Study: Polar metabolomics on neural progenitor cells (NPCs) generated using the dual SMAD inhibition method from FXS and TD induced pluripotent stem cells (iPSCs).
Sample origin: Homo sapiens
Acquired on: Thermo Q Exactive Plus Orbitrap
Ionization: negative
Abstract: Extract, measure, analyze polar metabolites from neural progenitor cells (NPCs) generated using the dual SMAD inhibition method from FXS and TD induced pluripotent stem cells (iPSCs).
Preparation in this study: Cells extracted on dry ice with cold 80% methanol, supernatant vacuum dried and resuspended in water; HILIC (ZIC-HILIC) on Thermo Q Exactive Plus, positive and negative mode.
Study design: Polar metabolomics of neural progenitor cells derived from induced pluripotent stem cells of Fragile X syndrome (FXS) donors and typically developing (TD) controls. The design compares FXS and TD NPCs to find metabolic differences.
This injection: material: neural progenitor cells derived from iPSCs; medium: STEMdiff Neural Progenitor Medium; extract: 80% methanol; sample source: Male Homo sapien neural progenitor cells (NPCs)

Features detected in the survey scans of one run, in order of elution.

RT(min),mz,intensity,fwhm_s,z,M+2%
7.62,217.072,4.0e5,11,-,-
7.62,94.040,3.9e5,6,-,-
7.62,84.027,3.8e5,14,-,-
7.62,149.054,3.7e5,10,-,-
7.62,132.039,3.7e5,10,-,-
7.62,231.099,3.7e5,10,-,-
7.62,155.045,3.6e5,13,-,-
7.62,225.054,3.6e5,4,-,-
7.62,126.030,3.5e5,13,-,-
7.62,195.044,3.5e5,6,-,-
7.62,215.068,3.3e5,17,-,-
7.62,178.073,3.3e5,9,-,-
7.62,100.003,3.3e5,7,-,-
7.62,137.054,3.2e5,6,-,-
7.62,164.057,3.1e5,6,-,-
7.62,239.069,3.0e5,14,-,-
7.62,129.029,3.0e5,7,-,-
7.62,292.892,2.9e5,10,-,-
7.62,377.086,2.7e5,16,-,-
7.62,229.049,2.7e5,5,-,-
7.62,139.014,2.7e5,10,-,-
7.62,241.050,2.6e5,6,-,-
7.62,252.066,2.6e5,13,-,-
7.62,194.056,2.5e5,7,-,-
7.62,278.938,2.5e5,9,-,-
7.62,243.065,2.4e5,11,-,-
7.62,250.085,2.0e5,7,-,-
7.62,255.065,1.9e5,4,-,-
7.62,236.078,1.7e5,6,-,-
7.62,270.100,1.6e5,6,-,-
7.62,270.076,1.6e5,4,-,-
7.62,364.889,4.0e5,16,-,-
7.62,358.008,3.2e5,9,1,-
7.62,338.895,2.0e5,17,-,-
7.62,286.070,1.6e5,7,-,-
7.64,306.077,1.3e6,15,-,-
7.64,280.104,1.1e6,10,1,-
7.64,234.002,8.2e5,7,-,-
7.64,287.912,5.6e5,17,-,-
7.64,211.931,5.5e5,7,-,-
7.64,102.018,4.9e5,23,-,-
7.64,315.905,3.1e5,16,-,-
7.64,289.909,2.6e5,17,-,-
7.64,273.121,2.3e5,13,-,-
7.64,268.902,2.1e5,21,-,-
7.64,266.081,2.1e5,20,-,-
7.64,284.030,2.1e5,6,-,-
7.64,251.071,2.0e5,8,-,-
7.64,366.886,2.0e5,16,-,-
7.64,189.088,1.9e5,6,-,-
7.64,387.004,1.7e5,6,-,-
7.64,248.071,1.7e5,6,-,-
7.65,318.010,1.2e6,5,-,-
7.65,282.034,9.6e5,6,-,-
7.65,360.011,5.4e5,5,-,-
7.65,438.985,3.5e5,5,1,-
7.65,464.981,3.1e5,7,-,-
7.65,396.115,2.3e5,6,-,-
7.65,241.029,2.2e5,5,-,-
7.65,358.126,2.0e5,16,-,-
7.65,245.115,1.9e5,14,-,-
7.65,239.077,1.8e5,11,-,-
7.65,343.051,1.6e5,10,-,-
7.65,463.985,1.6e5,4,-,-
7.65,396.984,1.5e5,6,-,-
7.67,234.015,9.8e5,6,-,-
7.67,364.106,5.8e5,6,1,-
7.67,412.073,3.9e5,4,-,-
7.67,236.012,3.3e5,6,-,-
7.67,471.079,2.2e5,6,-,-
7.67,190.035,2.2e5,27,-,-
7.67,244.023,1.9e5,4,-,-
7.67,257.994,1.8e5,4,-,-
7.67,344.075,1.7e5,6,-,-
7.67,507.056,1.5e5,4,-,-
7.67,313.956,1.4e5,4,-,-
7.67,237.124,8.2e5,39,-,-
7.67,293.176,7.0e5,26,-,-
7.67,255.997,4.1e5,6,-,-
7.67,375.102,2.7e5,6,-,-
7.67,363.110,1.7e5,7,-,-
7.69,226.012,1.3e6,7,-,-
7.69,99.007,1.2e6,60,-,-
7.69,160.841,9.1e5,27,-,-
7.69,162.838,9.0e5,27,-,-
7.69,111.007,8.9e5,57,-,-
7.69,208.985,8.7e5,60,-,-
7.69,117.018,7.3e5,20,-,-
7.69,132.867,5.7e5,41,-,-
7.69,228.009,4.1e5,6,-,-
7.69,210.982,2.9e5,60,-,-
7.69,83.012,2.2e5,33,-,-
7.69,369.121,2.0e5,10,-,-
7.69,158.081,1.8e5,17,-,-
7.71,199.804,4.0e5,9,-,-
7.71,134.864,2.3e5,21,-,-
7.71,366.058,1.9e5,7,1,36
7.71,74.992,1.6e5,9,-,-
7.74,295.056,1.5e5,10,-,-
7.74,144.066,1.4e5,9,-,-
